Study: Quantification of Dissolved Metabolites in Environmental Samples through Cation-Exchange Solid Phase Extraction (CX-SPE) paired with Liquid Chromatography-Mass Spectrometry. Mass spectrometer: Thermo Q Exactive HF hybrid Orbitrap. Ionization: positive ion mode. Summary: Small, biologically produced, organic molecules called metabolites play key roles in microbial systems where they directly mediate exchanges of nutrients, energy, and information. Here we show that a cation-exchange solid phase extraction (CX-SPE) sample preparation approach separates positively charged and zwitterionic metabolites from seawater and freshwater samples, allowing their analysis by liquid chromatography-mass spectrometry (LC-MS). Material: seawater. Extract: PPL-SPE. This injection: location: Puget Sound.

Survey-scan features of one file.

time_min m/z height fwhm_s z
7.86 211.107 2.1e4 16 -
7.87 139.098 1.8e5 4 -
7.87 117.066 1.8e5 4 -
7.87 145.097 1.8e5 4 -
7.87 181.108 1.7e5 5 -
7.87 166.097 1.7e5 6 -
7.87 178.109 1.7e5 4 -
7.87 164.093 1.6e5 4 -
7.87 175.098 1.6e5 4 -
7.87 113.091 1.6e5 5 -
7.87 156.077 1.6e5 6 -
7.87 167.093 1.6e5 6 -
7.87 128.082 1.6e5 6 -
7.87 148.087 1.6e5 5 -
7.87 89.071 1.5e5 5 -
7.87 177.113 1.5e5 5 -
7.87 152.082 1.4e5 5 -
7.87 131.082 1.4e5 5 -
7.87 117.102 1.3e5 4 -
7.87 195.124 1.3e5 4 -
7.87 130.134 1.3e5 3 -
7.87 114.066 1.2e5 5 -
7.87 170.092 1.2e5 6 -
7.87 139.087 1.2e5 5 -
7.87 140.118 1.2e5 5 -
7.87 138.066 1.2e5 5 -
7.87 184.108 1.2e5 6 -
7.87 100.051 1.2e5 4 -
7.87 170.129 1.1e5 5 -
7.87 113.082 1.0e5 6 -
7.87 176.093 9.7e4 4 -
7.87 180.113 9.6e4 6 -
7.87 207.124 9.4e4 5 -
7.87 158.092 9.4e4 3 -
7.87 232.119 9.2e4 6 -
7.87 189.113 8.9e4 6 -
7.87 153.077 8.8e4 5 -
7.87 178.098 8.6e4 3 -
7.87 216.124 8.4e4 6 -
7.87 134.071 8.3e4 6 -
7.87 188.093 7.9e4 6 -
7.87 204.124 7.9e4 6 -
7.87 195.088 7.8e4 5 -
7.87 187.098 7.6e4 4 -
7.87 143.118 7.5e4 5 -
7.87 154.134 7.3e4 5 -
7.87 210.135 7.1e4 3 -
7.87 143.081 7.0e4 7 -
7.87 199.119 6.5e4 5 -
7.87 166.109 6.5e4 6 -
7.87 141.113 6.4e4 5 -
7.87 185.103 6.4e4 3 -
7.87 164.118 6.3e4 6 -
7.87 219.099 6.2e4 5 -
7.87 153.102 6.0e4 5 -
7.87 141.066 5.7e4 9 -
7.87 160.108 5.5e4 8 -
7.87 182.092 5.3e4 9 -
7.87 185.140 5.0e4 5 -
7.87 155.082 4.9e4 6 -
7.87 192.088 4.9e4 5 -
7.87 255.134 4.7e4 8 -
7.87 142.061 4.6e4 5 -
7.87 187.119 4.6e4 5 -
7.87 238.129 4.5e4 6 -
7.87 241.119 4.3e4 7 -
7.87 194.129 4.0e4 9 -
7.87 127.062 3.8e4 30 -
7.87 68.050 3.7e4 15 -
7.87 200.139 3.5e4 5 -
7.87 240.123 2.5e4 38 -
7.89 407.050 2.6e4 20 -
7.90 474.144 4.4e4 39 -
7.90 155.054 3.7e4 11 -
7.92 385.197 4.2e4 112 -
7.92 392.288 2.9e4 71 -
7.92 212.258 2.0e4 9 -
7.92 148.112 1.6e4 9 -
7.93 182.081 2.6e4 24 -
7.93 226.211 1.9e4 8 -
7.93 175.108 1.8e4 13 -
7.93 96.058 1.7e4 7 -
7.95 251.223 3.0e4 24 -
7.95 466.990 2.7e4 7 -
7.95 392.672 2.1e4 8 -
7.95 398.125 1.7e4 8 -
7.95 168.065 1.7e4 7 -
7.97 291.070 5.7e4 8 -
7.97 226.053 3.3e4 69 -
7.97 467.147 3.1e4 6 -
7.97 135.044 2.2e4 8 -
7.97 103.956 2.1e4 4 -
7.97 318.300 2.0e4 8 -
7.97 386.180 1.9e4 8 -
7.98 327.141 2.4e4 9 -
7.98 223.108 2.4e4 13 -
7.98 680.480 2.0e4 7 -
7.98 78.956 1.9e4 9 -
7.98 414.176 1.8e4 4 -
7.98 421.048 1.6e4 8 -
7.98 161.096 1.6e4 4 -
8.00 141.034 4.0e4 12 -
8.00 155.087 3.2e4 25 -
8.00 142.123 2.7e4 7 -
8.00 239.103 2.0e4 8 -
8.00 193.002 2.0e4 9 -
8.01 438.178 3.1e4 41 -
8.01 269.088 2.8e4 8 -
8.01 216.096 1.8e4 6 -
8.03 67.030 2.0e4 16 -
8.03 158.118 2.0e4 11 -
8.04 137.046 1.4e5 16 -
8.06 142.098 1.8e5 6 -
8.06 149.082 1.8e5 6 -
8.06 148.087 1.7e5 6 -
8.06 181.109 1.6e5 5 -
8.06 145.097 1.5e5 6 -
8.06 164.093 1.4e5 7 -
8.06 114.067 1.4e5 6 -
8.06 177.113 1.4e5 7 -
8.06 167.093 1.4e5 6 -
8.06 193.108 1.3e5 6 -
8.06 175.098 1.3e5 7 -
8.06 139.087 1.3e5 6 -
8.06 143.118 1.3e5 6 -
8.06 170.092 1.1e5 6 -
8.06 202.109 1.1e5 6 -
8.06 195.124 1.1e5 4 -
8.06 138.066 1.1e5 6 -
8.06 108.056 1.0e5 6 -
8.06 381.109 1.0e5 8 -
8.06 100.051 9.7e4 7 -
8.06 180.113 9.6e4 7 -
8.06 170.129 9.5e4 5 -
8.06 184.108 9.0e4 6 -
8.06 207.124 8.7e4 7 -
8.06 153.102 8.7e4 8 -
8.06 189.113 8.6e4 6 -
8.06 153.077 7.9e4 16 -
8.06 134.071 7.7e4 6 -
8.06 123.055 7.2e4 6 -
8.06 141.113 7.1e4 7 -
8.06 216.124 6.7e4 7 -
8.06 137.107 6.7e4 6 -
8.06 141.074 6.6e4 4 -
8.06 273.146 6.3e4 15 -
8.06 176.093 6.0e4 18 -
8.06 135.067 4.7e4 21 -
8.06 245.150 3.8e4 24 -
8.06 298.176 2.5e4 27 -
8.06 121.040 2.3e4 7 -
8.08 89.071 1.4e5 12 -
8.08 131.082 9.8e4 16 -
8.08 143.082 6.9e4 19 -
8.08 241.119 3.0e4 21 -
8.08 285.181 2.8e4 32 -
8.08 650.978 2.5e4 6 -
8.08 208.170 2.4e4 9 -
8.08 330.154 2.2e4 41 -
8.08 108.081 1.7e4 9 -
8.09 117.066 1.1e5 15 -
8.09 89.035 3.7e4 13 -
8.09 115.050 3.2e4 26 -
8.09 100.040 2.8e4 27 -
8.09 195.113 2.3e4 31 -
8.09 97.065 1.7e4 12 -
8.11 131.163 1.7e4 10 -
8.12 437.893 2.4e4 14 -
8.12 366.211 1.8e4 14 -
8.14 105.045 1.2e5 12 -
8.14 439.891 4.4e4 20 -
8.14 290.072 3.1e4 20 -
8.14 353.207 2.5e4 69 -
8.14 284.197 2.4e4 15 -
8.14 145.076 2.0e4 16 -
8.15 114.055 3.0e4 23 -
8.15 208.097 2.7e4 21 -
8.15 209.154 2.3e4 42 -
8.15 229.199 2.2e4 4 -
8.17 118.117 5.4e4 17 -
8.17 198.037 4.4e4 16 -
8.17 524.216 4.4e4 101 -
8.17 200.035 3.8e4 15 -
8.17 427.022 3.7e4 6 -
8.17 401.248 2.6e4 17 -
8.17 317.843 2.3e4 6 -
8.17 126.086 1.9e4 12 -
8.17 276.145 1.8e4 11 -
8.18 114.987 9.7e4 7 -
8.18 116.985 9.0e4 7 -
8.18 64.016 7.4e4 60 -
8.18 165.924 3.0e4 10 -
8.18 93.034 2.6e4 79 -
8.18 142.869 2.4e4 10 -
8.18 193.002 2.1e4 31 -
8.20 152.082 1.1e5 16 -
8.20 220.119 8.8e4 8 -
8.20 205.109 7.5e4 6 -
8.20 328.160 6.9e4 9 -
8.20 182.092 6.6e4 7 -
8.20 425.025 5.9e4 8 -
8.20 229.121 5.4e4 6 -
8.20 127.050 4.8e4 20 -
8.20 133.063 4.2e4 31 -
8.20 245.114 4.0e4 6 -
8.20 312.888 4.0e4 5 -
8.20 310.890 3.9e4 6 -
8.20 219.099 3.7e4 6 -
8.20 259.130 3.3e4 10 -
8.20 158.081 3.3e4 52 -
8.20 167.922 2.7e4 12 -
8.20 128.071 2.7e4 31 -
8.20 271.130 2.5e4 7 -
8.20 290.160 2.5e4 10 -
8.20 258.134 2.4e4 7 -
8.20 190.097 2.3e4 7 -
8.20 289.176 2.3e4 15 -
8.20 253.119 2.2e4 9 -
8.20 200.103 2.1e4 6 -
8.20 172.153 2.0e4 55 -
8.20 119.942 2.0e4 6 -
8.21 335.985 1.4e5 21 -
8.21 380.173 2.8e4 55 -
8.21 372.165 2.6e4 18 -
8.21 315.845 2.5e4 5 -
8.23 213.094 1.5e5 76 -
8.23 265.118 3.4e4 45 -
8.23 391.189 2.3e4 12 -
8.23 170.100 2.2e4 34 -
8.23 260.150 2.1e4 8 -
8.25 312.144 2.6e4 68 -
8.25 256.131 2.6e4 4 -
8.25 384.165 1.9e4 17 -
8.25 342.155 1.8e4 11 -
8.26 174.124 9.3e4 19 -
8.26 183.088 2.8e4 7 -
8.26 181.097 2.2e4 37 -
8.26 122.060 2.1e4 8 -
8.26 267.134 1.8e4 6 -
8.28 224.092 2.4e4 50 -
8.28 453.190 2.2e4 25 -
8.28 294.133 2.2e4 33 -
8.29 398.180 2.1e4 10 -
8.31 337.983 1.2e5 21 -
8.31 650.979 4.3e4 5 -
8.31 138.055 3.4e4 37 -
8.32 313.996 2.8e4 48 -
8.32 268.154 2.3e4 46 -
8.32 579.277 2.0e4 7 -
8.32 91.042 2.0e4 21 -
8.32 67.030 2.0e4 36 -
8.32 227.585 1.9e4 36 -
8.32 180.160 1.6e4 9 -
8.34 105.045 1.1e5 4 -
8.34 549.071 7.4e4 8 -
8.34 547.073 6.6e4 8 1
8.34 261.121 2.3e4 31 -
8.34 288.144 2.3e4 10 -
8.34 318.155 2.2e4 8 -
8.34 97.065 2.1e4 47 -
8.34 428.191 1.7e4 9 -
8.36 295.129 2.9e4 65 -
8.36 354.051 1.7e4 7 -
8.37 109.101 2.0e4 45 -
8.39 254.139 2.1e4 25 -
8.39 152.071 1.9e4 38 -
8.39 496.219 1.8e4 7 -
8.39 174.112 1.8e4 21 -
8.39 318.300 1.7e4 11 -
8.39 279.159 1.7e4 8 -
8.39 193.159 1.6e4 13 -
8.40 431.014 1.1e5 40 -
8.40 456.027 9.0e4 40 -
8.40 458.025 4.3e4 40 -
8.40 407.050 2.6e4 46 -
8.40 145.985 2.5e4 43 -
8.40 212.164 2.1e4 16 -
8.40 220.133 2.0e4 14 -
8.40 680.480 2.0e4 8 -
8.40 313.142 1.9e4 8 -
8.40 406.056 1.7e4 7 -
8.42 105.045 1.1e5 4 -
8.42 420.120 5.1e4 42 -
8.42 142.123 2.1e4 32 -
8.43 161.096 2.2e4 7 -
8.43 240.142 1.8e4 10 -
8.45 133.063 3.5e4 5 -
8.47 89.108 2.3e4 27 -
8.47 224.128 1.9e4 27 -
8.48 229.199 2.1e4 26 -
8.48 237.087 2.0e4 7 -
8.50 405.199 1.2e5 42 -
8.50 80.132 2.5e4 14 -
8.50 113.046 2.1e4 20 -
8.50 154.086 2.0e4 42 -
8.51 126.137 5.3e4 13 -
8.51 245.095 2.3e4 42 -
8.51 136.076 1.9e4 7 -
8.51 398.125 1.9e4 19 -
8.53 446.168 1.7e5 40 -
8.53 656.253 6.4e4 40 -
8.53 370.962 4.5e4 38 -
8.53 355.934 3.5e4 45 -
8.53 222.113 2.6e4 58 -
8.53 315.301 2.3e4 46 -
8.53 398.180 1.9e4 10 -
8.54 88.113 1.5e5 36 -
8.54 256.154 4.4e4 15 -
8.54 227.139 2.7e4 49 -
8.54 164.093 2.7e4 8 -
8.54 252.137 2.7e4 40 -
8.54 141.102 2.1e4 17 -
8.54 84.045 2.1e4 21 -
8.54 103.956 2.1e4 29 -
8.54 140.057 2.0e4 41 -
8.54 226.211 1.9e4 17 -
8.54 167.154 1.8e4 18 -
8.56 339.621 1.2e5 51 2
8.56 413.987 1.1e5 40 -
8.56 179.035 6.7e4 38 -
8.56 353.936 6.5e4 46 -
8.56 137.082 3.8e4 6 -
8.56 152.118 2.6e4 8 -
8.56 232.061 2.2e4 35 -
8.56 158.118 1.9e4 19 -
8.56 140.118 1.8e4 29 -
8.56 100.040 1.7e4 5 -
8.56 434.039 1.6e4 8 -
8.57 193.095 9.0e4 40 -
8.57 678.996 3.3e4 44 -
8.57 215.139 2.4e4 20 -
8.57 370.186 1.7e4 9 -
8.57 194.129 1.6e4 7 -
8.59 105.045 1.1e5 8 -
8.59 272.144 7.4e4 149 -
8.59 134.118 1.9e4 8 -
8.59 335.158 1.9e4 25 -
8.59 208.097 1.9e4 20 -
8.59 340.619 1.8e4 16 -
8.59 120.056 1.7e4 9 -
8.59 167.107 1.7e4 17 -
8.59 180.160 1.7e4 7 -
8.61 196.097 8.2e4 12 -
8.61 186.221 2.3e4 49 -
8.61 238.108 1.9e4 8 -
8.61 401.248 1.9e4 28 -
8.61 372.165 1.8e4 15 -
8.61 372.961 1.6e4 5 -
8.61 180.109 1.6e4 8 -
8.62 445.666 3.7e4 34 -
8.62 237.076 2.5e4 39 -
8.62 386.181 2.4e4 56 -
8.62 388.197 2.1e4 24 -
8.62 239.065 1.9e4 10 -
8.62 421.048 1.9e4 11 -
8.64 141.066 2.3e4 16 -
8.64 352.047 2.0e4 41 -
8.64 512.503 1.9e4 8 -
8.64 145.076 1.9e4 15 -
8.64 237.087 1.9e4 7 -
8.65 136.971 1.2e5 67 -
8.65 315.158 3.8e4 77 -
8.65 154.050 3.4e4 56 -
8.65 253.105 3.4e4 27 -
8.65 245.078 2.9e4 55 -
8.65 381.109 2.7e4 15 -
8.65 150.112 2.3e4 42 -
8.65 278.903 2.3e4 38 -
8.65 197.128 1.7e4 10 -
8.67 180.088 4.7e4 14 -
8.67 256.118 3.4e4 16 -
8.67 236.149 3.0e4 22 -
8.67 98.060 2.1e4 20 -
8.67 121.029 2.1e4 31 -
8.67 170.117 2.1e4 25 -
8.67 98.097 1.9e4 37 -
8.67 158.096 1.7e4 6 -
8.68 521.216 3.7e4 45 -
8.68 209.015 3.3e4 10 -
8.68 255.084 3.0e4 39 -
8.68 251.223 2.8e4 43 -
8.68 185.129 1.9e4 6 -
8.68 176.139 1.7e4 14 -
8.68 76.076 1.6e4 10 -
8.70 106.053 7.1e4 26 -
8.70 312.275 3.8e4 48 -
8.70 397.973 3.2e4 41 -
8.70 102.055 2.0e4 47 -
8.70 195.113 2.0e4 18 -
8.70 266.172 1.9e4 8 -
8.70 561.082 1.6e4 8 -
8.72 174.039 4.8e4 12 -
8.72 193.010 2.8e4 11 -
8.72 579.277 2.1e4 29 -
8.72 202.108 1.8e4 7 -
8.73 73.077 1.8e5 25 -
8.73 447.159 8.4e4 41 -
8.73 252.049 6.2e4 44 -
8.73 474.144 3.9e4 39 1
8.73 143.154 3.0e4 70 -
